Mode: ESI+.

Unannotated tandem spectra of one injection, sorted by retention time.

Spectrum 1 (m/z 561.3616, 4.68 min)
101.0725 34
125.0986 39
227.1349 42
244.0560 40
507.3161 36
541.3071 39
542.3248 41
558.3133 44
559.3244 144
561.3571 999

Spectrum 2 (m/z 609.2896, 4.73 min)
245.0680 105
367.2133 111
443.1630 81
606.3049 119
606.3339 137
606.3875 101
607.2708 108
607.3205 171
607.3445 234
609.2885 999

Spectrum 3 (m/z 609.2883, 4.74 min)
209.0811 49
227.1278 49
351.2144 40
423.1940 79
435.2162 53
606.3899 41
607.3027 98
607.3422 118
607.4161 68
609.2872 999

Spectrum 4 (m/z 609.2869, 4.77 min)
209.0766 48
227.1296 43
249.1107 44
435.1974 44
589.3469 47
606.3359 54
607.3104 164
607.3376 164
607.3971 78
609.2881 999

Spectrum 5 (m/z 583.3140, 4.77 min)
227.1261 128
395.2071 144
409.2186 100
423.1938 87
531.2999 53
569.3047 65
580.3481 54
581.2869 191
581.3160 185
583.3077 999

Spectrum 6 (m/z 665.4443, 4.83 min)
181.1213 25
227.1241 30
251.1258 30
309.1054 25
340.1487 29
663.2404 23
663.2859 33
663.3302 38
663.4094 106
665.4451 999

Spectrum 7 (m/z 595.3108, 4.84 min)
117.0912 176
175.1349 104
209.0520 40
209.0753 40
233.1784 59
349.2741 40
592.3300 73
593.2709 54
593.3313 189
595.3091 999

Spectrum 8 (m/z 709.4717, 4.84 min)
184.0790 38
307.1607 38
351.1800 57
395.1965 34
404.2180 35
423.2697 37
707.3950 109
707.4437 68
707.4932 35
709.4702 999

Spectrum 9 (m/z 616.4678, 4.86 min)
131.0719 760
175.1367 428
393.9682 486
540.0142 508
558.0275 441
599.4355 522
600.4362 410
613.3112 531
614.3452 414
616.4661 999

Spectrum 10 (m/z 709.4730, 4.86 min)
239.0913 64
353.1777 41
391.2070 48
452.3425 49
497.2085 49
706.3460 56
707.3214 45
707.3798 100
707.4574 60
709.4694 999

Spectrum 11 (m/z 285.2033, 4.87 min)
85.0556 97
132.0936 94
139.0542 144
176.0933 94
221.1925 128
233.1047 97
239.2094 110
249.1944 119
267.1944 128
285.2030 999

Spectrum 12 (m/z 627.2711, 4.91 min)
227.1275 150
301.0941 100
438.2100 100
453.1782 128
623.3096 104
624.0333 288
624.3082 999
625.0393 110
625.3107 357
627.2706 538

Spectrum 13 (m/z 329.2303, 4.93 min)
95.0883 90
107.0816 83
155.1111 69
167.0627 76
213.9021 92
217.1332 76
251.2017 76
252.1466 78
271.9984 92
329.2310 999

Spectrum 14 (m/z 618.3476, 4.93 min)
227.1301 530
245.9392 510
247.9311 424
289.9448 450
331.9504 841
477.9907 699
540.0048 999
558.0150 530
615.3368 438
618.3538 639

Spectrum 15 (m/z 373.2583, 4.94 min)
121.1019 75
178.1240 68
237.1475 130
257.1107 60
276.1591 64
311.1233 62
371.2208 68
371.2403 94
371.2758 68
373.2564 999

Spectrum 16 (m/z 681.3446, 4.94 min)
189.1101 95
301.0994 104
370.2541 118
375.2116 114
493.2380 102
667.3709 91
678.3846 122
679.3361 598
679.4305 534
681.3488 999

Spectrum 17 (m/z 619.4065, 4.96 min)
245.9399 216
246.9195 264
267.9422 247
289.9441 213
393.9710 322
477.9882 275
540.0069 738
558.0170 348
617.3740 267
619.4030 999

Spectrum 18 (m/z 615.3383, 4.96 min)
101.0625 309
157.0871 297
227.1291 664
263.0839 293
413.2205 287
425.1855 538
453.1805 393
583.3221 274
613.2979 999
615.3467 306

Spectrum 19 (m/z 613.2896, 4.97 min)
141.0912 96
227.1310 173
245.0677 115
263.0761 125
319.1922 100
387.1678 115
425.1818 247
610.3166 96
611.3090 999
613.2918 722

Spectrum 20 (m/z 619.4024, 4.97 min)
287.9470 126
331.9546 167
393.9662 241
413.9777 194
455.9870 188
475.9933 168
540.0012 447
558.0161 231
617.3677 193
619.4033 999

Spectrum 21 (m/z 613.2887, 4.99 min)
101.0559 128
183.1056 144
227.1315 277
245.0663 259
264.0836 131
425.1855 480
453.1794 349
610.3021 141
611.3061 999
613.2934 688

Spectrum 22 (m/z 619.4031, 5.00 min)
243.9411 152
245.9342 270
331.9586 160
393.9741 220
413.9800 155
477.9859 199
540.0055 629
558.0211 177
599.3378 155
619.4021 999

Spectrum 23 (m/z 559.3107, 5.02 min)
131.0877 226
141.0894 217
227.1278 999
368.2465 226
385.2271 334
401.2137 334
541.3055 256
545.3422 213
557.2979 256
557.3595 221

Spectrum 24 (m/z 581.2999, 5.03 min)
185.1304 96
211.0873 120
363.2134 91
389.1941 82
398.3060 111
407.2050 114
542.3699 89
578.3325 209
579.3452 474
581.2921 999

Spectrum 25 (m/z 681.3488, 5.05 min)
137.0946 50
227.1257 114
267.1170 78
386.2444 53
493.2379 59
493.2727 73
661.3904 47
679.3398 188
679.4620 554
681.3447 999

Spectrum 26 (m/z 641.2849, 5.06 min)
227.0580 176
227.1294 292
245.0672 201
263.0825 214
453.1790 413
454.1866 121
471.1935 165
639.3359 200
639.3748 162
641.2844 999

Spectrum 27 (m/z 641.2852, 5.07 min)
227.0641 147
227.1310 184
245.0679 322
263.0823 160
453.1840 470
454.1775 106
471.1896 112
638.3816 127
639.3396 214
641.2839 999

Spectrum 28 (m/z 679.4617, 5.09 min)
184.0751 31
227.1242 36
267.1213 20
437.2056 22
641.2874 20
659.3664 31
676.3335 24
677.3052 23
677.3841 48
679.4611 999

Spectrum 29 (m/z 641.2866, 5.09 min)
125.1009 126
227.1239 124
301.0901 170
413.2181 133
454.1768 252
471.1836 146
623.3470 155
638.3165 152
639.3450 429
641.2870 999

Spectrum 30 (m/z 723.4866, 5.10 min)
153.0911 29
159.1187 27
177.0541 18
184.0729 56
351.1897 19
407.2348 20
709.4247 19
720.4368 21
721.4177 57
723.4854 999

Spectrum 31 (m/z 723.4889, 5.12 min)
184.0729 31
191.1038 21
214.1211 21
408.2646 20
411.2107 25
518.2913 26
720.4439 37
721.3716 52
721.4288 41
723.4855 999

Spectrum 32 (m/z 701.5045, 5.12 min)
117.0920 999
175.1326 617
213.1193 183
219.1555 197
227.1284 172
233.1773 516
277.1964 166
698.3868 186
699.3969 216
701.5024 207

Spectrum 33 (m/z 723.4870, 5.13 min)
167.1051 17
184.0726 43
397.2134 28
413.2032 19
461.2507 18
720.3282 18
720.4121 22
721.3718 72
721.4149 57
723.4889 999

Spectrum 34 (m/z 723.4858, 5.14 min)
184.0743 36
393.2034 20
447.1757 18
703.4005 18
705.4204 19
720.4076 34
721.3256 24
721.3790 82
721.4204 68
723.4882 999

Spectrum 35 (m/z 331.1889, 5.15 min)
123.0828 122
178.1272 129
197.0664 178
233.0768 119
248.1399 112
277.2167 119
277.2488 165
312.1967 119
329.2126 115
331.1848 999

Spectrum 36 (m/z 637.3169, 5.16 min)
247.0904 85
309.1371 90
333.2084 147
335.2176 117
449.2936 87
450.2322 89
465.2394 111
634.3710 89
635.3719 432
637.3206 999

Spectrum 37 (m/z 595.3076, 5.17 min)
115.0759 39
183.1024 37
245.1454 37
369.2286 50
407.2028 42
579.3135 32
592.3126 87
592.3743 125
593.3320 254
595.3146 999

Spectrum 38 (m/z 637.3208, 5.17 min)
193.1217 100
217.0773 90
227.1275 113
337.2236 92
420.2433 80
634.3131 100
634.3689 99
635.3040 145
635.3688 357
637.3217 999

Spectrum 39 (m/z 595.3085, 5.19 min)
143.1052 39
227.1259 43
397.2361 35
407.1983 62
408.1945 31
437.2148 34
579.3563 28
592.3453 85
593.3297 262
595.3085 999

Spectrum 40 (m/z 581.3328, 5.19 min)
109.1020 82
123.0845 85
400.3131 82
413.2518 101
437.2168 82
578.3153 183
578.3944 114
579.3439 356
579.3928 114
581.3306 999

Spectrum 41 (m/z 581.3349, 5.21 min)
183.1007 167
275.2068 131
578.2979 162
578.3340 264
578.3890 386
578.9382 165
579.2720 193
579.3217 505
579.3941 156
581.3315 999

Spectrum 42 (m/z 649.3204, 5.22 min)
227.1282 65
249.1065 57
347.1756 56
381.2049 43
461.2137 52
475.2303 90
564.3657 45
647.3301 61
647.3813 84
649.3224 999

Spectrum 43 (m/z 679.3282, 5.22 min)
145.0982 103
147.1087 120
184.0765 286
335.2222 111
491.2323 205
676.3691 162
677.3346 195
677.3932 251
677.4460 679
679.3350 999

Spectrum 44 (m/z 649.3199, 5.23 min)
184.0776 43
227.1273 48
249.1061 45
335.2224 33
365.1871 38
461.2119 36
646.3332 41
647.3337 63
647.3705 119
649.3171 999

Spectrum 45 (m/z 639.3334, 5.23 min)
207.1049 47
227.1302 70
357.1514 53
437.2180 53
451.2348 228
625.3719 46
636.3860 91
637.3298 124
637.3812 105
639.3357 999

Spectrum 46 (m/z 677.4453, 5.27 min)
163.1117 35
184.0732 62
227.1263 58
277.1816 42
335.2221 34
447.2862 32
674.3795 50
674.4686 51
675.3705 114
677.4441 999

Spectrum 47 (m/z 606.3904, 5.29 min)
154.0857 485
209.1131 274
227.1261 572
421.2207 340
423.3203 323
426.3252 924
427.3614 249
603.3768 282
604.3563 319
606.3856 999

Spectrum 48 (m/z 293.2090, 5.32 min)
123.0725 100
125.0652 83
146.1010 86
167.1032 89
191.0661 92
253.1170 86
273.1499 80
277.2173 144
291.2031 95
293.2104 999

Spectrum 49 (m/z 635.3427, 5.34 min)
205.1111 112
249.1087 137
299.2010 129
317.2101 175
409.2179 140
415.2290 156
633.3254 334
633.3685 287
633.4249 222
635.3450 999

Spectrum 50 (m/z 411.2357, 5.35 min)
83.0885 35
127.0735 37
153.1258 47
243.1366 42
307.2768 41
387.1678 47
405.1541 92
409.2198 51
409.2702 36
411.2347 999

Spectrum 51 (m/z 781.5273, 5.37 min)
93.0673 31
227.1281 42
253.1527 31
393.2224 27
473.2591 27
765.3648 27
777.4307 40
778.4308 58
779.4282 72
781.5293 999

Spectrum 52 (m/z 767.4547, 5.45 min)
125.0983 83
227.1259 105
293.1693 81
335.1455 87
569.3113 85
763.4101 175
764.4163 107
765.3889 233
765.4327 473
767.4541 999

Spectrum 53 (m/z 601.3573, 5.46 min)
125.0965 206
153.0893 157
189.1130 274
227.1294 999
397.2245 252
413.2542 314
415.2397 338
583.3383 476
585.3319 188
599.3395 304

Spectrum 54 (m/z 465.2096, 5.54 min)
277.0075 50
385.2939 999
386.2961 176
419.1754 125
437.1868 66
438.1904 49
442.1958 66
458.1746 51
460.2105 63
463.2604 54

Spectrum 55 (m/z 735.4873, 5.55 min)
125.0626 29
159.1191 31
184.0718 35
227.1328 39
252.1403 32
321.1613 28
341.2536 32
385.2885 36
733.3896 65
735.4871 999

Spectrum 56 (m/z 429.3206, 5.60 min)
108.0876 169
117.0894 234
227.1353 104
287.2245 135
377.2833 107
410.1759 212
412.6652 113
427.3222 116
427.3612 152
429.3207 999

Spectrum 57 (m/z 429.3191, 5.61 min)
87.0450 91
108.0826 93
115.0749 126
117.0885 113
171.1203 95
202.1075 93
233.1753 93
411.3620 102
427.3477 115
429.3204 999

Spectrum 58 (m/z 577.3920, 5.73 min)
109.1004 8
133.0831 12
151.1521 7
153.0883 10
188.1008 9
455.3294 13
495.3971 29
574.3666 8
575.2810 112
577.3916 999

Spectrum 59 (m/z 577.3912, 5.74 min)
89.0617 17
133.0878 14
221.1395 12
227.1248 10
313.2764 10
495.3946 24
574.3492 12
575.2831 125
575.3738 25
577.3935 999

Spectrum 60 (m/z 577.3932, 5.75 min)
89.0614 47
141.0918 14
177.1136 21
227.1295 23
495.3898 48
496.3888 16
574.4068 19
575.2836 233
575.3620 42
577.3941 999

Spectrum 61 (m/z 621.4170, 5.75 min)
247.9336 189
331.9538 207
393.9740 173
455.9847 193
475.9944 200
477.9908 224
540.0063 666
558.0162 247
619.3101 637
621.4177 999

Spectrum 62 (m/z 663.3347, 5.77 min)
495.2541 70
543.3813 102
583.4062 65
583.4518 83
643.4623 102
660.3858 114
660.4902 92
661.3474 70
661.4124 155
663.3373 999

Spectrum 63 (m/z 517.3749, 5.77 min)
141.0955 153
157.1055 123
184.0690 310
247.1588 113
263.2341 113
472.1897 113
506.3099 130
515.3020 390
515.4035 120
517.3745 999

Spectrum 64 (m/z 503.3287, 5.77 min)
95.0865 212
125.0901 185
415.1711 293
433.1945 999
451.2046 683
456.2131 710
459.2098 204
474.2178 216
501.2900 289
501.3199 336

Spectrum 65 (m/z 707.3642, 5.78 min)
223.1382 74
293.1399 91
371.1648 80
385.1772 140
587.4089 162
588.4093 94
704.4132 101
705.3976 146
705.4711 80
707.3621 999

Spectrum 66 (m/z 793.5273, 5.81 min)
141.0911 32
181.1232 32
299.1681 32
693.4775 128
694.4843 93
790.4283 65
790.5290 40
791.0176 35
791.4449 97
793.5290 999

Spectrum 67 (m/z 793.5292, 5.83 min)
470.2910 27
569.3246 30
676.4673 37
693.4742 126
694.4824 69
789.4423 33
790.4792 37
791.4078 62
791.5297 45
793.5300 999

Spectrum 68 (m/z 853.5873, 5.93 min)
228.1392 9
314.2766 7
339.2952 7
513.3284 8
849.5451 9
849.6166 12
850.4358 8
851.4473 8
851.6065 11
853.5868 999

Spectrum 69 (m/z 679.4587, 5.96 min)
133.0875 52
185.0211 48
323.2061 82
341.2148 183
359.2284 127
659.4274 72
676.4614 61
677.3568 96
677.4421 72
679.4620 999

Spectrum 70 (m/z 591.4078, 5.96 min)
182.1232 38
221.1452 39
331.3172 44
430.9173 42
479.9428 49
553.3754 38
588.3391 40
589.3795 88
589.4285 89
591.4085 999

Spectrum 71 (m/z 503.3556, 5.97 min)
89.0582 94
133.0882 86
177.1139 97
415.1848 161
433.1932 487
434.2016 115
451.2059 249
456.2064 195
457.2063 134
503.3562 999

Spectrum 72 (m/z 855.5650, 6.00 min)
851.5887 51
852.5137 23
853.5848 733
855.5672 999

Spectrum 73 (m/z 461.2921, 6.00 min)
89.0587 57
133.0862 80
177.1094 97
415.1848 68
433.1941 126
443.3475 43
451.2020 39
459.2740 81
459.3283 999
461.2906 578

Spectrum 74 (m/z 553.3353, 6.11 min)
117.0947 42
175.1316 36
183.0985 60
189.1188 42
227.2017 136
343.2460 57
365.2271 107
393.2209 49
551.3382 109
553.3340 999

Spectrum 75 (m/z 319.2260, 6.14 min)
168.1180 48
205.0560 58
237.0289 48
276.2403 56
295.1815 58
296.6989 120
297.1997 50
317.2016 98
317.2444 58
319.2221 999

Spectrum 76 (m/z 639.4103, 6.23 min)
177.1111 28
184.0736 32
279.2274 27
433.3156 31
553.3027 43
636.3781 36
636.4344 26
637.3517 42
637.4175 39
639.4070 999

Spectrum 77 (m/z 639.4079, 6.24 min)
177.1144 27
184.0737 20
449.2937 21
451.2836 24
548.6423 22
636.3748 23
636.4535 20
637.3726 67
637.4100 70
639.4119 999

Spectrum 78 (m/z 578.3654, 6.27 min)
89.0613 37
133.0851 52
166.0921 38
177.1142 75
501.3760 128
559.3824 32
575.3655 84
575.8834 60
576.3808 72
578.3642 999

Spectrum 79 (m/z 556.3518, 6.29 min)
85.1023 36
89.0605 51
133.0847 56
177.1114 68
545.8622 32
553.2725 32
553.3483 55
553.8763 59
554.3567 35
556.3508 999

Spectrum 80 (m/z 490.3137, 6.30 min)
89.0607 101
102.0691 34
133.0877 99
177.1131 62
221.1391 39
413.3188 47
487.3093 88
487.8020 73
488.3071 33
490.3115 999

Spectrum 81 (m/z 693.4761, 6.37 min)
690.5259 8
693.4761 999

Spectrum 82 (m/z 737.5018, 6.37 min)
734.5522 6
737.5021 999

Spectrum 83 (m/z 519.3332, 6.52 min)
177.1127 36
517.3705 999
519.3337 372

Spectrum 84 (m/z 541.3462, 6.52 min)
89.0589 44
99.0427 44
133.0859 67
141.1602 54
177.1141 62
371.2427 40
523.3665 78
538.3119 37
539.3431 127
541.3456 999

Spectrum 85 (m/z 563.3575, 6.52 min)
117.0899 34
133.0859 38
561.3982 999
563.3572 621

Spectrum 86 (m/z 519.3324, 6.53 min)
89.0571 30
141.1656 39
516.3249 69
516.8388 33
517.3712 999
519.3323 716

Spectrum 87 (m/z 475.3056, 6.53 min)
85.1014 76
89.0603 35
108.0838 33
115.0751 42
117.0906 58
133.0885 40
175.1320 38
177.1102 42
473.3441 999
475.3062 602

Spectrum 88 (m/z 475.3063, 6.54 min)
89.0624 36
108.0856 43
115.0763 51
133.0870 29
472.3034 28
472.3253 30
472.3533 31
472.8011 68
473.3454 811
475.3061 999

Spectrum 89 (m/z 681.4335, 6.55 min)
117.0858 30
184.0695 35
493.3314 73
663.4283 32
664.4323 35
677.4543 23
678.4018 43
678.4498 36
679.4241 197
681.4330 999

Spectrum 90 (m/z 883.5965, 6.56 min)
184.0742 7
579.3489 7
587.3212 8
595.3104 7
879.5487 13
879.6169 19
880.5276 7
880.6293 21
881.5945 31
883.5974 999

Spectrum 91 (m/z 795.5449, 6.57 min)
184.0715 6
467.3844 6
495.3425 7
661.4422 6
791.5558 20
792.5876 14
793.4446 9
793.4999 13
793.5792 16
795.5453 999

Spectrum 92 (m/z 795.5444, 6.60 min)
184.0699 5
321.2310 5
791.5066 9
791.5912 16
792.4698 8
792.5457 7
793.4733 8
793.5291 15
793.5863 9
795.5449 999

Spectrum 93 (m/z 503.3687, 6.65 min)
87.0454 79
108.0864 236
117.0907 489
137.1067 387
166.1284 130
175.1333 340
204.1512 114
233.1712 140
291.2137 67
501.3396 999

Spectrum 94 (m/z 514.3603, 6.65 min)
81.0325 409
117.0909 924
157.1048 559
175.1334 588
186.1251 999
215.1472 396
233.1744 278
244.1657 178
291.2164 229
505.3397 471

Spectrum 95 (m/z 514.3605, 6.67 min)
81.0292 324
117.0921 999
157.1029 669
175.1341 516
186.1255 801
215.1441 481
233.1768 493
244.1681 363
389.2513 426
447.2900 310

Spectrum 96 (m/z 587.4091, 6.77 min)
115.0761 452
117.0907 999
175.1307 408
186.1237 744
215.1431 318
409.3492 305
419.2589 350
563.3743 314
584.3778 488
585.4054 538

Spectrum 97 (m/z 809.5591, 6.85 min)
184.0737 13
200.2082 7
355.2822 17
805.5160 11
805.6055 15
806.4958 18
806.5588 10
806.6186 9
807.4833 14
809.5594 999

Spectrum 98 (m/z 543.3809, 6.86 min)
81.0308 452
117.0922 757
157.1030 549
175.1327 999
186.1239 839
215.1452 393
233.1756 514
244.1670 435
331.2083 362
389.2490 419

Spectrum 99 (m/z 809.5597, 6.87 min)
184.0717 7
303.2391 6
355.2870 17
805.5325 8
805.6132 11
806.5319 11
806.6002 9
807.4679 8
807.5446 13
809.5585 999

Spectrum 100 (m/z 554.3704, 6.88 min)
99.0795 28
117.0910 51
166.1272 40
175.1311 41
186.1269 34
233.1712 22
244.1680 47
551.3641 34
551.8582 23
554.3719 999
